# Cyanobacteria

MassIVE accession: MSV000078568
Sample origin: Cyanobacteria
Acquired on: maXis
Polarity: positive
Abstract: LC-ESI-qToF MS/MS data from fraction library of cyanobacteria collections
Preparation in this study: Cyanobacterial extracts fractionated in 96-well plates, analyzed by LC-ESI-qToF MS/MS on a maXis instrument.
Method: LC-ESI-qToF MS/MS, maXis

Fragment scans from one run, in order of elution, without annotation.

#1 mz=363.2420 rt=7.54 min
[127.0765,78.6], [147.1167,92.8], [158.0118,100.0], [158.9696,80.4], [190.1150,83.9], [226.9533,82.1], [235.1355,98.2], [241.1640,98.2], [261.1333,78.6], [274.9633,89.3], [303.2330,83.9], [304.2269,78.6], [341.2372,98.2], [346.2552,83.9]

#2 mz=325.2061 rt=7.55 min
[133.9880,58.7], [153.1319,57.5], [163.0623,53.7], [211.0177,58.7], [225.1072,55.0], [262.9890,57.5], [269.0293,53.7], [275.0755,53.7], [286.3134,100.0], [291.0823,55.0], [303.2882,65.0], [307.1858,53.7], [308.3449,63.7], [323.2539,77.5]

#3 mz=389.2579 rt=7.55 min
[115.9912,19.9], [145.0290,19.2], [311.1293,20.2], [325.1494,20.6], [327.2231,25.9], [328.2285,22.3], [333.1248,16.7], [341.1776,100.0], [342.1811,24.1], [345.1710,21.3], [349.1971,22.7], [356.3033,16.7], [374.3008,24.8], [387.2151,19.5]

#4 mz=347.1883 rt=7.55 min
[130.0778,83.1], [139.0710,67.8], [145.0961,64.4], [197.0900,76.3], [201.1562,71.2], [208.1281,62.7], [208.8004,100.0], [213.1624,76.3], [231.2033,94.9], [263.1020,78.0], [308.1248,74.6], [325.1997,79.7], [327.2233,66.1], [345.1689,74.6]

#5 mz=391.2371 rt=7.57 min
[165.0582,23.6], [167.0817,25.5], [195.1169,21.6], [223.1974,27.4], [233.8404,22.1], [236.1608,23.6], [245.8315,22.1], [262.1780,100.0], [279.1238,21.6], [335.1730,21.1], [341.1785,25.0], [349.2007,26.0], [389.2002,31.7], [389.2642,24.0]

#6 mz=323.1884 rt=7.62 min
[105.0708,50.0], [121.0982,47.8], [128.9795,48.9], [153.9015,45.6], [175.1463,46.7], [207.1792,44.5], [253.0925,46.7], [266.1747,48.9], [273.0728,45.6], [280.2383,44.5], [299.1887,44.5], [321.1705,100.0], [321.2622,91.1], [321.3251,54.5]

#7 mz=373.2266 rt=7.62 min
[167.1179,57.1], [215.1255,80.0], [220.1252,64.3], [257.1676,64.3], [275.1981,80.0], [278.0247,54.3], [278.1840,57.1], [295.2192,67.1], [317.2074,60.0], [331.1832,57.1], [335.1516,62.8], [354.2708,100.0], [371.1692,60.0], [371.2231,54.3]

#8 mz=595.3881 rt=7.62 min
[317.1786,100.0], [318.1823,30.1], [335.1895,25.8], [336.1920,6.4]

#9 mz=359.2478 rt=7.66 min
[137.1349,21.9], [144.0914,26.7], [185.1055,31.5], [247.0442,24.1], [261.1404,27.8], [279.1976,25.7], [301.1716,29.4], [317.1767,100.0], [323.1919,23.0], [335.1878,21.9], [341.3373,23.0], [343.2130,25.7], [357.1624,25.1], [357.2308,36.9]

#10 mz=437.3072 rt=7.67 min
[123.1122,8.0], [135.1172,8.9], [137.1280,7.8], [178.1432,9.8], [193.1652,8.0], [195.1396,9.5], [201.1596,13.8], [279.2287,14.0], [280.2361,17.5], [317.1776,100.0], [318.1845,21.0], [323.1920,10.1], [335.1878,46.9], [434.2702,10.3]

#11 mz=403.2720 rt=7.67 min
[124.0884,15.2], [163.1099,16.9], [167.0667,16.6], [175.1570,19.4], [249.1130,14.5], [271.7101,15.6], [275.1258,16.9], [313.1884,17.3], [317.1833,19.4], [323.1996,46.7], [325.2025,14.2], [373.2321,17.3], [400.3058,19.7], [401.2648,100.0]

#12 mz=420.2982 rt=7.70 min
[105.0301,76.2], [120.1191,80.9], [135.0293,76.2], [167.0846,73.0], [206.1493,76.2], [216.0227,71.4], [225.1346,93.6], [239.8097,73.0], [315.1623,93.6], [323.2002,100.0], [341.1865,88.9], [349.3438,71.4], [387.2522,73.0], [388.3338,82.6]

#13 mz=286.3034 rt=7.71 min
[113.0925,41.7], [120.1037,53.7], [129.0676,60.2], [131.9597,41.7], [138.1316,37.0], [188.1146,34.3], [211.2087,47.2], [220.9288,44.4], [250.1250,34.3], [267.1615,80.5], [268.3087,42.6], [275.0791,38.0], [284.2927,100.0], [284.3480,47.2]

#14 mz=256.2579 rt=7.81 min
[94.0327,59.3], [151.1145,66.7], [155.0441,63.0], [155.1061,70.4], [178.9860,100.0], [182.0609,61.7], [189.1631,56.8], [193.2009,61.7], [214.9183,59.3], [223.1233,70.4], [224.0994,58.0], [230.9524,66.7], [233.1321,63.0], [241.1025,58.0]

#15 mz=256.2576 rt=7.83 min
[108.0918,86.1], [112.0852,91.7], [123.1152,75.0], [137.0974,91.7], [158.1595,65.3], [170.0064,75.0], [177.1376,65.3], [189.1636,100.0], [203.0348,63.9], [207.1784,84.8], [211.2057,76.4], [241.1486,65.3], [244.0655,68.1], [254.0556,69.4]

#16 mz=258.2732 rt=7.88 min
[109.1037,23.3], [111.9990,21.3], [123.0818,21.3], [123.9399,25.7], [127.1464,24.8], [136.9299,21.8], [163.1516,22.3], [179.1167,22.8], [187.0655,25.7], [197.9183,21.3], [217.1210,22.3], [221.1008,26.2], [256.2617,100.0], [256.2959,23.3]

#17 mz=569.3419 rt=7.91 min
[111.8433,38.9], [164.1072,45.0], [186.0881,100.0], [223.1293,92.6], [226.9524,50.4], [289.1815,34.2], [348.1029,34.2], [350.1734,35.6], [396.2141,40.3], [427.2505,49.0], [429.1309,32.9], [479.2822,34.9], [533.3391,44.3], [566.3415,38.3]

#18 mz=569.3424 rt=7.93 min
[144.0792,38.6], [166.0878,44.1], [171.2126,36.2], [179.8416,38.6], [223.1310,72.4], [226.9577,44.1], [234.1176,37.8], [250.8904,44.9], [257.2440,37.0], [396.2141,37.8], [414.2282,100.0], [430.9149,80.3], [500.2750,38.6], [552.3288,41.7]

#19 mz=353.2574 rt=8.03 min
[148.0020,57.7], [215.1230,79.5], [221.1246,57.7], [228.0045,75.7], [261.2145,60.2], [277.1299,60.2], [277.2135,68.0], [293.1819,59.0], [299.2167,60.2], [305.1635,60.2], [317.2221,66.7], [331.2941,100.0], [335.1739,71.8], [351.2423,93.6]

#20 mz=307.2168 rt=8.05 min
[125.0634,16.2], [177.1590,14.7], [190.1702,19.1], [193.0848,16.2], [217.1942,16.5], [221.1509,16.5], [232.0123,17.3], [247.1391,15.1], [247.1692,18.4], [256.1410,19.1], [305.1147,16.9], [305.1596,100.0], [305.2026,33.5], [305.2462,27.2]

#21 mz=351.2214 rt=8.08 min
[185.0945,37.6], [210.1632,58.4], [220.9320,39.6], [272.8821,37.6], [273.1781,40.6], [291.1943,77.2], [303.1050,44.5], [304.1071,41.6], [313.1867,37.6], [313.2924,39.6], [317.2500,52.5], [335.3010,48.5], [336.1104,61.4], [349.1924,100.0]

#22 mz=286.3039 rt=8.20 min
[107.0857,31.4], [115.0759,26.4], [117.0656,25.2], [131.0809,25.8], [161.0940,25.8], [174.9516,25.2], [175.0200,27.1], [216.9187,25.2], [220.9352,27.1], [240.9205,25.8], [253.1275,27.1], [269.2248,45.9], [284.2961,100.0], [284.3271,32.7]

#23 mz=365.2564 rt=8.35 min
[147.1267,36.6], [158.9600,100.0], [207.9792,37.4], [226.9497,65.0], [282.1582,37.4], [287.1577,38.2], [297.1065,35.8], [306.1862,43.1], [326.9865,43.9], [334.3216,36.6], [339.2190,46.3], [345.2753,43.9], [347.3604,38.2], [363.2438,38.2]

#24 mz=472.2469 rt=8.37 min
[132.9811,30.6], [148.1095,28.0], [158.9616,79.0], [165.1223,31.2], [200.9460,28.0], [239.0920,31.8], [313.2782,29.3], [367.4068,34.4], [403.1512,29.3], [403.2751,35.0], [429.1873,30.6], [435.2780,37.6], [436.2835,100.0], [437.2876,31.2]

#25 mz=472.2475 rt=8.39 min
[145.0637,43.2], [176.1010,23.3], [177.1113,13.0], [238.0791,22.8], [293.1371,13.0], [357.2474,13.0], [358.2223,13.0], [389.7977,14.3], [404.2624,13.3], [405.9051,12.5], [436.2811,100.0], [437.2915,22.0], [438.2840,23.3], [440.7300,12.5]

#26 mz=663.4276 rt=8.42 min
[135.0755,40.1], [151.1096,40.1], [226.9514,65.9], [279.1928,81.8], [331.2610,37.9], [341.1422,40.9], [392.0328,39.4], [474.2540,38.6], [515.3638,37.1], [557.8151,41.6], [614.8982,36.4], [617.4030,100.0], [622.7001,43.2], [661.3570,56.0]

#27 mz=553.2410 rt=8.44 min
[151.1021,63.4], [226.9533,100.0], [238.1664,67.6], [260.0828,78.9], [302.8690,62.0], [405.1430,67.6], [425.1440,66.2], [482.7856,62.0], [489.0984,66.2], [504.1636,62.0], [507.4577,70.4], [510.0702,59.2], [528.4265,69.0], [550.3051,77.4]

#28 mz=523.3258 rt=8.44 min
[144.9187,67.8], [157.1225,71.2], [191.1482,72.9], [201.1010,98.3], [269.1436,76.3], [269.8755,100.0], [270.3164,64.4], [299.2021,61.0], [343.2179,66.1], [362.9530,83.0], [383.1580,62.7], [407.2006,83.0], [408.9856,74.6], [481.4834,62.7]

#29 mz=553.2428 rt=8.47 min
[133.0844,81.5], [161.1192,88.9], [220.0425,98.2], [247.1535,100.0], [248.1337,96.3], [318.2433,87.0], [325.1679,83.4], [397.0925,77.8], [414.9076,77.8], [416.8719,79.6], [418.8367,98.2], [425.2309,79.6], [441.0518,100.0], [551.3584,90.7]

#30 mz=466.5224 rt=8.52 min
[185.0106,69.8], [189.0495,69.8], [226.8698,80.9], [228.2778,71.4], [297.0962,68.3], [362.8477,69.8], [404.8475,68.3], [411.2837,68.3], [424.7224,100.0], [443.1108,77.8], [446.2751,96.8], [460.8501,74.6], [463.2735,88.9], [463.7726,79.4]

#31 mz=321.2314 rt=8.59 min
[135.0500,100.0], [150.0156,44.1], [162.9787,54.8], [171.1164,43.0], [177.1695,47.3], [184.0265,44.1], [192.9468,60.2], [207.1390,43.0], [209.0567,40.8], [279.1840,46.2], [280.0425,81.7], [306.0676,52.7], [319.1382,39.8], [319.2253,80.6]

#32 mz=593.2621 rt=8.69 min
[160.0627,34.1], [239.1692,35.8], [289.1814,39.9], [353.0623,38.2], [354.2262,39.0], [444.4987,36.6], [460.2247,62.6], [505.2174,68.3], [532.4199,38.2], [533.2535,100.0], [534.2511,43.1], [547.2668,37.4], [564.2433,45.5], [565.3010,37.4]

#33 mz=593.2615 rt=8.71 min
[259.1565,13.7], [431.1919,15.9], [433.2378,20.8], [434.2408,15.5], [449.2858,14.8], [460.2214,26.9], [461.2297,44.2], [462.2373,21.1], [477.2617,16.4], [492.2533,38.3], [505.2245,15.9], [506.0653,13.9], [533.2545,100.0], [534.2542,35.7]

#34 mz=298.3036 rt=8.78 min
[102.0894,51.9], [121.1026,59.3], [145.1011,63.0], [184.8922,56.8], [202.8990,58.1], [214.9155,53.1], [215.1839,51.9], [220.9379,54.4], [237.2186,58.1], [248.1525,72.9], [255.2722,71.6], [279.1475,75.3], [279.2306,100.0], [282.2817,63.0]

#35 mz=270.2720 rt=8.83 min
[90.9761,69.1], [106.0707,67.3], [108.0475,78.2], [129.9577,69.1], [137.0952,100.0], [145.1395,69.1], [163.1617,70.9], [205.0791,76.4], [209.1431,85.5], [212.1061,87.3], [217.2030,80.0], [229.2015,69.1], [230.1186,96.4], [268.2926,63.7]

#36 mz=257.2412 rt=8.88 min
[89.0583,56.9], [95.0874,63.9], [103.0790,62.8], [115.0736,58.1], [117.0924,66.3], [123.1191,65.1], [146.0759,72.1], [153.1221,52.3], [173.1506,84.9], [181.1249,58.1], [195.1382,58.1], [201.1902,70.9], [215.9221,100.0], [239.1780,54.6]

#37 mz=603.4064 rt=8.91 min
[184.8938,45.9], [215.0084,46.8], [226.9508,100.0], [288.9234,54.1], [342.2267,40.4], [347.2208,61.5], [348.2163,46.8], [349.1885,52.3], [425.1357,44.0], [556.1325,41.3], [562.3730,39.4], [582.4940,46.8], [600.3619,44.9], [600.8544,54.1]

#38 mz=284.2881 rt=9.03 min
[98.1253,57.1], [102.0908,91.7], [121.1006,100.0], [139.1156,57.1], [151.1441,56.0], [158.1500,57.1], [177.1619,60.7], [197.9073,76.2], [213.0120,64.3], [218.0107,60.7], [251.1685,66.7], [263.2740,61.9], [265.2172,63.1], [282.2783,96.4]

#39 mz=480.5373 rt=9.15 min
[124.0482,87.5], [133.0062,87.5], [153.0285,70.3], [173.1554,68.8], [177.0819,70.3], [220.9287,81.2], [237.7489,98.4], [253.2695,70.3], [341.2373,100.0], [352.2131,82.8], [373.1852,78.2], [398.8865,70.3], [442.7623,79.7], [478.3113,76.6]

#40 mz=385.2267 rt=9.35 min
[109.1029,100.0], [120.0014,92.8], [155.1110,80.4], [182.0823,75.0], [248.9304,76.8], [252.8833,92.8], [252.9688,80.4], [259.2427,73.2], [273.2203,80.4], [317.2036,83.9], [325.3291,75.0], [330.1677,92.8], [367.3400,98.2], [383.4621,87.5]

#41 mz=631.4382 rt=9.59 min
[158.9642,45.0], [159.9997,22.5], [226.9499,51.7], [279.1955,39.0], [288.9192,23.6], [294.9358,23.6], [333.2019,22.0], [349.9877,24.7], [375.2520,76.4], [375.3613,26.9], [376.2525,26.9], [430.9070,100.0], [598.9064,23.6], [628.4845,24.2]

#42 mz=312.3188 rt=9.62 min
[105.1016,64.9], [150.0764,72.2], [158.9611,77.8], [163.0065,100.0], [184.8966,70.4], [251.1926,74.1], [268.0967,74.1], [271.2733,74.1], [272.2838,85.2], [273.1810,77.8], [279.1637,98.2], [310.1193,85.2], [310.2104,81.5], [310.3089,66.7]

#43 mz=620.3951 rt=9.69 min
[226.9472,55.5], [262.2376,35.0], [283.9723,35.0], [422.0271,35.9], [483.2929,37.6], [566.8798,53.8], [576.7877,36.8], [581.1021,38.4], [609.4365,36.8], [609.9173,40.2], [615.6819,40.2], [617.8539,39.3], [617.9605,100.0], [618.4263,65.8]

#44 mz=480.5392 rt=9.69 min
[150.0739,45.7], [155.1010,42.6], [226.9473,54.3], [242.2827,100.0], [256.3049,39.4], [257.2949,52.1], [260.9308,43.6], [263.1342,41.5], [279.2035,47.9], [288.9167,43.6], [365.1364,58.5], [442.3017,39.4], [465.5133,43.6]

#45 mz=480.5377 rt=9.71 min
[171.0798,92.3], [226.9534,73.8], [254.2864,100.0], [262.9279,70.8], [264.9778,87.7], [276.7782,80.0], [286.3148,83.1], [414.2224,92.3], [446.6949,75.4], [447.2209,73.8], [472.9066,76.9], [477.2872,75.4], [477.3268,80.0], [478.3125,73.8]

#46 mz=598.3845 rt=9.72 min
[188.1091,55.0], [226.9521,87.0], [287.1201,46.0], [305.1628,43.0], [306.9001,43.0], [362.9216,92.0], [407.3012,47.0], [553.1991,54.0], [566.8900,53.0], [579.2858,49.0], [587.4071,51.0], [588.3980,53.0], [595.9082,73.0], [596.4206,100.0]

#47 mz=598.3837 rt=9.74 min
[158.9592,83.7], [190.9230,64.0], [224.0966,64.0], [226.9481,84.9], [264.9295,58.2], [318.1831,51.2], [362.9334,67.4], [521.3696,54.7], [527.8285,55.8], [587.3962,54.7], [589.9930,57.0], [595.9263,100.0], [596.4123,52.3], [596.5887,54.7]

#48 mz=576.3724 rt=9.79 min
[144.9669,45.9], [149.1297,36.8], [158.9692,29.3], [166.0956,36.8], [226.9507,100.0], [334.2015,41.3], [362.9256,29.3], [432.2444,35.3], [439.1554,42.1], [442.8803,38.3], [565.8958,63.9], [566.3976,30.1], [573.9006,34.6], [574.3715,33.1]

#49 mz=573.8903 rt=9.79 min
[155.1062,76.2], [158.9767,87.3], [207.1019,100.0], [294.9391,61.9], [314.2725,66.7], [401.3154,65.0], [436.9698,68.2], [445.4177,60.3], [528.7889,60.3], [554.7595,85.7], [565.3846,60.3], [565.8943,82.5], [566.9140,77.8], [571.4530,63.5]

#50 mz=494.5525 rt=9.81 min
[158.9609,22.3], [197.1265,23.8], [220.9434,26.7], [226.9520,100.0], [288.9238,34.5], [315.9043,23.8], [362.9273,31.6], [390.3950,21.4], [424.3119,28.2], [452.1882,25.2], [453.8062,25.2], [461.9525,21.8], [492.5479,98.1], [492.8117,25.7]

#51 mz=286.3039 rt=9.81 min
[121.1047,52.3], [123.0551,51.2], [155.0639,50.0], [158.9590,41.9], [185.1404,62.8], [201.9136,52.3], [204.1254,62.8], [217.0416,41.9], [220.1073,69.8], [222.9063,48.8], [229.1534,45.3], [243.8854,40.7], [284.2963,100.0], [284.3278,50.0]

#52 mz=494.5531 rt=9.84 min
[154.8510,24.2], [184.8941,23.3], [226.9507,100.0], [242.2879,23.3], [335.0932,24.2], [356.9164,20.5], [357.1412,22.3], [362.9283,34.9], [364.6959,20.5], [423.9022,24.2], [459.8036,20.9], [463.2795,22.8], [491.2183,20.5], [492.5482,40.5]

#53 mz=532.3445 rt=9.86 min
[190.1181,58.7], [203.0210,44.9], [207.1105,43.1], [226.9481,100.0], [254.1385,52.3], [408.8455,49.5], [430.9214,42.2], [521.3716,46.8], [522.3625,45.9], [528.5647,44.0], [529.3211,50.5], [529.8778,86.2], [530.5227,53.2], [530.5569,42.2]

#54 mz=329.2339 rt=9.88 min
[108.0828,44.2], [109.1031,35.0], [112.1191,32.5], [176.0510,32.5], [186.8097,50.0], [191.0303,33.3], [213.0961,33.3], [286.2766,100.0], [287.2859,30.8], [287.3129,65.8], [304.2949,33.3], [309.3249,40.0], [327.1882,43.3], [327.2322,35.0]

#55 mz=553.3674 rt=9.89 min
[233.1704,61.3], [299.1339,68.0], [313.1976,56.0], [315.2472,57.3], [417.2381,57.3], [420.9005,60.0], [464.7891,58.7], [528.0024,66.7], [544.3796,92.0], [550.6301,86.7], [550.9032,80.0], [551.3425,100.0], [551.6238,58.7], [551.8248,64.0]

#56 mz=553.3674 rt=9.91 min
[226.9603,34.0], [232.1275,36.8], [255.2850,29.9], [258.0524,32.6], [282.2851,32.0], [285.1141,30.6], [301.7173,39.6], [356.8188,38.2], [435.0001,29.2], [499.4167,30.6], [550.2313,33.3], [550.3574,27.8], [550.9178,38.9], [551.3395,100.0]

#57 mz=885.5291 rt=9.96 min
[164.0961,59.7], [226.9538,100.0], [243.2024,62.5], [410.2592,61.1], [449.3536,62.5], [473.2276,59.7], [522.6268,68.1], [549.2471,66.7], [575.2661,58.3], [587.5255,58.3], [745.6643,59.7], [748.2750,65.3], [881.6306,91.7], [882.6326,66.7]

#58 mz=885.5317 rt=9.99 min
[202.1681,60.8], [308.8974,66.2], [352.2057,67.5], [437.1980,55.4], [547.3402,60.8], [553.2598,62.2], [575.2883,54.1], [576.2700,66.2], [608.2555,94.6], [816.5317,74.3], [864.1034,56.8], [881.6437,100.0], [881.7957,59.5], [883.7351,56.8]

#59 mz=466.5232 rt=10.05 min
[100.9707,59.6], [166.0908,53.9], [196.1307,56.2], [216.2337,66.3], [260.7581,62.9], [263.1061,58.4], [337.1664,52.8], [385.1682,53.9], [410.2235,56.2], [438.2028,50.6], [463.2725,100.0], [463.7749,56.2], [464.5279,53.9], [464.9441,59.6]

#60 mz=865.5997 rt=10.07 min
[218.9167,34.7], [226.9540,100.0], [242.9249,41.9], [243.0073,40.3], [284.0739,36.3], [301.1408,49.2], [318.8619,41.9], [342.8542,37.1], [366.1156,33.9], [429.2341,42.7], [430.9221,58.9], [526.8284,36.3], [566.9055,36.3], [861.5456,47.6]

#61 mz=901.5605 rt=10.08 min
[158.9628,32.0], [226.9497,46.5], [515.2315,27.3], [520.2464,21.8], [560.2507,32.0], [561.2500,100.0], [563.2614,22.9], [573.2578,24.4], [575.2635,29.1], [605.2840,33.5], [622.2722,84.7], [623.2847,92.8], [624.2820,56.4], [634.8763,24.4]

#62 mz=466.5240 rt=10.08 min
[179.1219,78.3], [199.1126,76.7], [242.2566,100.0], [262.9217,71.7], [272.0839,86.7], [292.1397,73.3], [299.0167,76.7], [303.1328,65.0], [400.2556,60.0], [406.3543,61.7], [433.0804,76.7], [463.7939,63.3], [464.2783,83.4], [464.3340,68.3]

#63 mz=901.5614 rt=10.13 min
[158.9675,19.7], [226.9498,39.1], [560.2414,17.4], [561.2495,27.4], [563.2631,21.4], [573.2476,17.0], [622.2801,35.6], [623.2856,100.0], [624.2898,25.3], [625.2849,13.5], [634.8717,17.5], [661.3034,18.2], [662.3102,17.7], [839.5482,14.7]

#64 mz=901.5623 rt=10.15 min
[226.9499,43.0], [294.9425,14.3], [362.9288,13.4], [561.2527,36.1], [562.2450,28.9], [564.2614,14.9], [575.2691,16.0], [592.2574,13.2], [606.2749,13.4], [622.2759,44.3], [623.2853,100.0], [624.2914,32.1], [661.3038,19.1], [770.8580,14.7]

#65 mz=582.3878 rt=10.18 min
[114.0279,34.9], [158.9606,59.6], [197.9743,38.3], [226.9499,78.7], [250.8845,33.5], [307.8985,33.5], [329.2035,52.0], [362.9268,100.0], [378.9058,43.1], [379.9086,39.0], [447.9114,95.9], [514.3366,32.9], [579.3423,40.4], [580.6231,37.0]

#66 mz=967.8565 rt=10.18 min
[226.9514,7.5], [494.5653,100.0], [495.3025,10.3], [495.5694,30.2], [496.3050,8.0], [496.5706,7.5]

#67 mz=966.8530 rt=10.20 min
[226.9524,4.2], [494.5650,100.0], [495.2986,17.0], [495.5688,34.2], [496.3011,5.2], [496.5685,7.8]

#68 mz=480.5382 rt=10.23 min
[158.9662,100.0], [196.0629,76.9], [226.2579,69.2], [228.2664,71.2], [235.1443,88.5], [242.2930,98.1], [254.2867,76.9], [312.3305,75.0], [325.8204,100.0], [391.2084,76.9], [402.6507,78.8], [413.2177,75.0], [413.2622,82.7], [447.2956,86.6]

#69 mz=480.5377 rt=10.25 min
[140.1126,78.9], [175.9476,85.9], [226.9560,91.2], [242.2840,100.0], [254.2820,85.9], [256.1055,73.6], [275.0788,77.1], [282.3146,96.4], [335.2821,75.4], [343.2252,73.6], [414.2747,70.1], [451.2740,71.9], [469.9031,77.1], [477.2437,78.9]

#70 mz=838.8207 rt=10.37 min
[158.9630,26.2], [215.1198,14.0], [216.1748,13.1], [226.9514,100.0], [249.2071,14.7], [362.9204,27.6], [430.9203,36.1], [432.8942,13.1], [566.8900,47.1], [634.8690,24.6], [702.8661,54.2], [704.8634,16.3], [836.6032,14.9], [836.6901,22.5]

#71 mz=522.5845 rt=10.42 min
[184.8894,100.0], [270.3194,72.5], [320.8654,67.6], [326.2419,38.7], [388.8519,50.0], [424.4845,35.9], [451.3737,48.6], [456.1881,35.9], [466.0253,40.1], [481.8513,43.7], [486.2998,37.3], [491.2848,38.0], [518.8370,41.6], [519.5580,38.0]

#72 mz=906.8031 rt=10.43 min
[226.9503,26.1], [430.9153,22.5], [498.9087,16.4], [547.2712,15.7], [575.2640,21.5], [623.2832,22.5], [624.2911,45.0], [625.2921,36.7], [634.8841,25.3], [661.3053,25.1], [902.5811,54.8], [903.5889,100.0], [904.5929,25.0], [904.6321,25.0]

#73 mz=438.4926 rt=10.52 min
[132.9882,81.0], [214.2557,67.5], [226.9467,100.0], [227.2569,63.5], [242.2838,62.1], [288.9481,60.8], [306.8973,85.1], [331.1057,70.3], [331.6528,63.5], [355.7675,71.6], [371.1615,70.3], [406.7240,71.6], [431.1600,89.2], [436.3340,75.7]

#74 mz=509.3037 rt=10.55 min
[145.0870,76.6], [158.9719,84.3], [173.0747,67.2], [226.9524,100.0], [246.8599,60.9], [256.3071,64.1], [270.2753,78.1], [284.2885,62.5], [306.8957,65.6], [367.1901,78.1], [374.8759,68.7], [439.1571,67.2], [488.3213,64.1], [490.3551,65.6]

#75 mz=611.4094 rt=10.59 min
[174.1544,51.7], [200.9496,87.9], [226.9499,52.7], [311.2878,56.0], [442.8885,51.7], [472.9084,60.4], [516.8532,52.7], [548.9855,53.8], [554.3610,58.2], [589.3933,57.2], [607.6799,52.7], [608.6798,70.3], [608.9208,62.6], [609.3914,100.0]

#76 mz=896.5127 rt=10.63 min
[158.9635,22.7], [226.9545,23.0], [430.9118,28.1], [541.2224,100.0], [543.2175,21.6], [560.2462,35.6], [561.2468,67.5], [562.2487,37.1], [563.2656,40.2], [605.2737,18.4], [622.2746,50.3], [623.2855,95.7], [624.2885,22.4], [840.5453,19.0]

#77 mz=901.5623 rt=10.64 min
[226.9505,27.2], [560.2436,15.5], [561.2513,59.7], [562.2521,16.3], [563.2702,19.9], [575.2733,17.4], [605.2757,17.7], [622.2786,77.2], [623.2869,100.0], [624.2875,63.7], [625.2843,11.9], [661.3018,18.7], [770.8477,14.0], [839.5407,14.3]

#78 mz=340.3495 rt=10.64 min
[131.8549,56.0], [156.1396,52.0], [170.1552,60.0], [183.1320,69.3], [198.9534,62.7], [217.9201,64.0], [272.1276,49.3], [273.1791,49.3], [305.3173,69.3], [310.7520,68.0], [321.3050,100.0], [337.9787,54.7], [338.2386,49.3]

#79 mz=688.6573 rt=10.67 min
[158.9627,64.6], [178.1191,39.1], [184.8886,35.5], [226.9505,100.0], [313.0844,37.3], [348.7857,45.5], [355.0839,44.6], [494.5628,79.1], [562.3691,40.9], [618.7183,37.3], [681.4409,53.6], [685.4351,53.6], [685.5668,40.9], [686.4224,57.3]

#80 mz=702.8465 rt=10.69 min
[155.1631,8.2], [158.9613,26.6], [226.9515,58.2], [227.9530,18.2], [294.9359,10.9], [357.0630,8.1], [362.9268,39.6], [363.9315,8.8], [430.9146,100.0], [498.9001,28.3], [566.8954,8.2], [639.4070,8.1], [699.4856,11.5], [699.9872,15.4]

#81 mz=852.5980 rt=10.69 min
[158.9630,43.6], [173.1372,22.3], [216.9689,39.4], [226.9516,100.0], [308.1497,27.0], [343.0193,26.1], [424.8902,21.8], [498.9008,21.3], [571.6477,23.2], [610.6306,64.5], [611.6197,27.0], [638.6600,31.8], [639.6583,33.2], [714.8182,28.9]

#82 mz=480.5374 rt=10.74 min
[123.1171,35.1], [242.2939,35.9], [343.1633,41.2], [345.1606,34.3], [413.2698,48.8], [418.9021,35.1], [432.2609,31.3], [439.1399,29.8], [441.3000,100.0], [442.3001,31.3], [445.8042,29.8], [446.2624,34.3], [475.7765,30.5], [478.3383,30.5]

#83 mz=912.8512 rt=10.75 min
[226.9507,21.7], [231.0283,8.9], [409.2399,9.8], [439.4990,9.1], [494.5678,100.0], [495.5710,49.2], [522.6017,20.3], [540.2306,13.0], [589.2620,9.4], [684.7236,8.9], [909.5494,9.6], [909.6750,14.0], [910.5530,13.8], [910.6593,10.8]

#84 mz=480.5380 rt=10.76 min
[157.0852,47.1], [229.2738,36.4], [242.2812,50.4], [257.2727,34.7], [267.0616,35.5], [268.2956,37.2], [282.3149,65.3], [298.1464,41.3], [371.1774,47.1], [413.2469,43.0], [419.1867,41.3], [435.6598,33.9], [441.2939,100.0], [446.2954,36.4]

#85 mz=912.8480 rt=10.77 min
[158.9656,12.8], [200.9363,7.8], [226.9539,27.7], [244.9494,7.6], [394.7401,8.2], [430.9053,12.6], [494.5641,100.0], [495.5697,33.7], [496.5689,8.8], [523.5978,9.4], [556.2363,8.5], [775.0977,8.5], [909.6540,18.3], [910.5588,9.8]

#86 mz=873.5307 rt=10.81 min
[226.9502,55.5], [362.9299,10.8], [430.9123,31.4], [494.5727,9.2], [498.9000,15.8], [535.2322,64.5], [536.2358,31.0], [566.8906,36.5], [594.2460,48.4], [595.2518,100.0], [596.2612,41.5], [702.8663,10.6], [869.7646,9.3], [871.6475,14.4]

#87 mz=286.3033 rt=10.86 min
[127.1530,5.8], [136.1249,7.3], [167.0146,7.6], [205.9973,5.8], [231.1093,7.3], [239.2115,6.2], [244.8836,6.1], [248.2021,6.1], [261.8926,7.0], [262.8920,6.2], [284.1129,6.5], [284.1498,7.6], [284.2935,100.0], [284.3292,12.1]

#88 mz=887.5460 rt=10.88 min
[226.9509,66.7], [281.0755,15.8], [362.9229,17.8], [430.9127,23.8], [494.5656,54.9], [533.2546,16.9], [591.2635,25.4], [609.2720,67.2], [610.2782,17.2], [719.8702,22.1], [883.6526,22.1], [884.7399,16.4], [885.5540,100.0], [885.7903,22.9]

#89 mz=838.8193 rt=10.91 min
[158.9603,10.3], [226.9505,100.0], [243.0130,9.5], [294.9449,11.9], [362.9243,11.2], [363.9324,14.1], [430.9114,40.5], [498.8953,18.7], [566.8962,66.1], [634.8707,15.5], [702.8623,31.0], [703.8501,8.5], [770.8481,8.6], [838.8290,8.6]

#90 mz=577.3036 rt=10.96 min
[226.9509,5.0], [434.2479,4.5], [435.2519,8.8], [447.2170,7.9], [461.2339,5.6], [462.2366,7.0], [507.2754,16.0], [508.2792,5.2], [517.2654,4.7], [534.2612,6.3], [535.2688,100.0], [536.2715,49.9], [537.2732,8.8], [549.3215,6.7]

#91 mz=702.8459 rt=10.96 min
[158.9641,35.2], [226.9518,100.0], [228.9546,8.0], [294.9384,23.8], [362.9270,20.6], [371.1698,8.3], [430.9117,82.4], [431.9148,18.9], [439.1645,7.8], [494.5667,11.4], [498.9059,22.7], [566.8874,19.2], [574.4773,8.6], [699.4816,13.8]
